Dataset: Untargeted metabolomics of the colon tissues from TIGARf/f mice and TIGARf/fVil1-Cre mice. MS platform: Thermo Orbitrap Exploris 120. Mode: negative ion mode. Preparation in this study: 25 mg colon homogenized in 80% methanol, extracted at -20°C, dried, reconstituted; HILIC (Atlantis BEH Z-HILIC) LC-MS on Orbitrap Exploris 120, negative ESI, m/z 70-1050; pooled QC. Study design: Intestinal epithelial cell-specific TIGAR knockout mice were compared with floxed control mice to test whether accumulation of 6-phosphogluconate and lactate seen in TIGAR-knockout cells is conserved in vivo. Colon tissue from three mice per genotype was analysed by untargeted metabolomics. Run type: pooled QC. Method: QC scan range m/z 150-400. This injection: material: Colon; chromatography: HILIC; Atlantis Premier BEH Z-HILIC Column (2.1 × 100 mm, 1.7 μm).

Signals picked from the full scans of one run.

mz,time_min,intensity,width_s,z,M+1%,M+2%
266.9945,4.03,1.5e4,3,-,-,-
240.8708,4.03,1.3e4,18,-,-,-
173.0931,4.03,1.3e4,4,-,-,-
168.9802,4.03,8.0e3,25,-,-,-
293.9696,4.03,8.0e3,3,-,-,-
243.9315,4.03,7.2e3,2,-,-,-
228.0181,4.03,7.2e3,5,-,-,-
242.8726,4.03,5.7e3,4,-,-,-
212.9073,4.03,5.2e3,23,-,-,-
168.9108,4.03,4.9e3,8,-,-,-
284.9192,4.03,4.8e3,5,-,-,-
152.9863,4.03,4.7e3,6,-,-,-
162.9029,4.03,4.2e3,7,-,-,-
238.9128,4.04,2.1e4,4,-,-,-
234.9813,4.04,1.9e4,9,-,-,-
193.0110,4.04,1.9e4,3,-,-,-
244.9393,4.04,1.6e4,2,-,-,-
226.9291,4.04,1.5e4,3,-,-,-
255.0301,4.04,1.3e4,2,-,-,-
226.9539,4.04,1.2e4,3,-,-,-
227.9257,4.04,1.2e4,3,-,-,-
266.9093,4.04,1.0e4,3,-,-,-
218.9423,4.04,1.0e4,4,-,-,-
274.8801,4.04,8.4e3,4,-,-,-
392.0085,4.04,8.0e3,2,-,-,-
170.9967,4.04,7.0e3,7,-,-,-
300.9673,4.04,6.7e3,4,-,-,-
256.1554,4.04,6.3e3,6,-,-,-
203.0741,4.04,6.1e3,6,-,-,-
382.9556,4.04,6.1e3,3,-,-,-
326.0528,4.04,5.8e3,3,-,-,-
375.9491,4.04,5.2e3,3,-,-,-
314.1247,4.04,5.0e3,5,-,-,-
218.0821,4.04,4.1e3,8,-,-,-
221.0819,4.04,3.9e3,6,-,-,-
353.3055,4.04,3.9e3,83,-,-,-
201.0768,4.04,3.6e3,10,-,-,-
177.9030,4.04,3.4e3,5,-,-,-
258.9568,4.04,3.2e3,3,-,-,-
306.0763,4.05,2.3e4,5,-,-,-
206.9220,4.05,2.1e4,2,-,-,-
298.8798,4.05,1.5e4,2,-,-,-
171.0662,4.05,1.5e4,5,-,-,-
273.8826,4.05,1.4e4,3,-,-,-
191.0197,4.05,1.4e4,4,-,-,-
346.9896,4.05,1.1e4,3,-,-,-
335.0802,4.05,1.1e4,4,-,-,-
251.0179,4.05,1.1e4,2,-,-,-
396.0050,4.05,1.0e4,2,-,-,-
274.9954,4.05,9.5e3,3,-,-,-
165.0194,4.05,8.2e3,8,-,-,-
215.0228,4.05,8.0e3,4,-,-,-
219.9895,4.05,7.4e3,4,-,-,-
287.9462,4.05,7.4e3,3,-,-,-
176.8952,4.05,6.9e3,18,-,-,-
259.0127,4.05,6.8e3,4,-,-,-
239.9483,4.05,6.3e3,3,-,-,-
276.0158,4.05,5.0e3,3,-,-,-
307.0857,4.05,4.9e3,4,-,-,-
265.1474,4.05,4.5e3,47,-,-,-
203.0563,4.05,4.4e3,7,-,-,-
240.9462,4.05,4.4e3,3,-,-,-
202.0356,4.05,4.2e3,4,-,-,-
247.0975,4.05,4.1e3,15,-,-,-
178.0509,4.05,4.1e3,16,-,-,-
350.8959,4.05,3.7e3,4,-,-,-
213.1133,4.05,3.6e3,41,-,-,-
155.0827,4.05,3.2e3,20,-,-,-
209.0455,4.05,2.8e4,27,1,14,-
201.0710,4.05,2.3e4,4,-,-,-
152.0023,4.05,1.3e4,4,-,-,-
209.0019,4.05,1.0e4,4,-,-,-
357.0609,4.05,9.9e3,7,-,-,-
375.1110,4.05,8.1e3,4,-,-,-
197.0125,4.05,8.0e3,4,-,-,-
317.1397,4.05,7.5e3,4,-,-,-
273.1343,4.05,7.2e3,5,-,-,-
164.9351,4.05,6.7e3,3,-,-,-
182.9967,4.05,6.5e3,5,-,-,-
230.9863,4.05,5.9e3,9,-,-,-
237.9163,4.05,5.6e3,3,-,-,-
263.9251,4.05,5.2e3,4,-,-,-
196.0615,4.05,5.0e3,9,-,-,-
211.9841,4.05,4.8e3,3,-,-,-
175.0249,4.05,4.6e3,4,-,-,-
171.9470,4.05,4.5e3,10,-,-,-
350.1389,4.05,4.3e3,5,-,-,-
281.0703,4.05,4.0e3,3,-,-,-
179.0613,4.05,4.0e3,3,-,-,-
364.0910,4.05,4.0e3,3,-,-,-
154.9905,4.05,3.9e3,3,-,-,-
181.0507,4.05,3.7e3,5,-,-,-
316.1400,4.05,3.6e3,4,-,-,-
177.0408,4.05,3.6e3,13,-,-,-
293.0326,4.06,2.8e4,2,-,-,-
259.0481,4.06,2.4e4,2,-,-,-
355.9809,4.06,2.4e4,4,-,-,-
179.9349,4.06,1.7e4,10,-,-,-
163.0259,4.06,1.1e4,21,-,-,-
299.0427,4.06,1.1e4,4,-,-,-
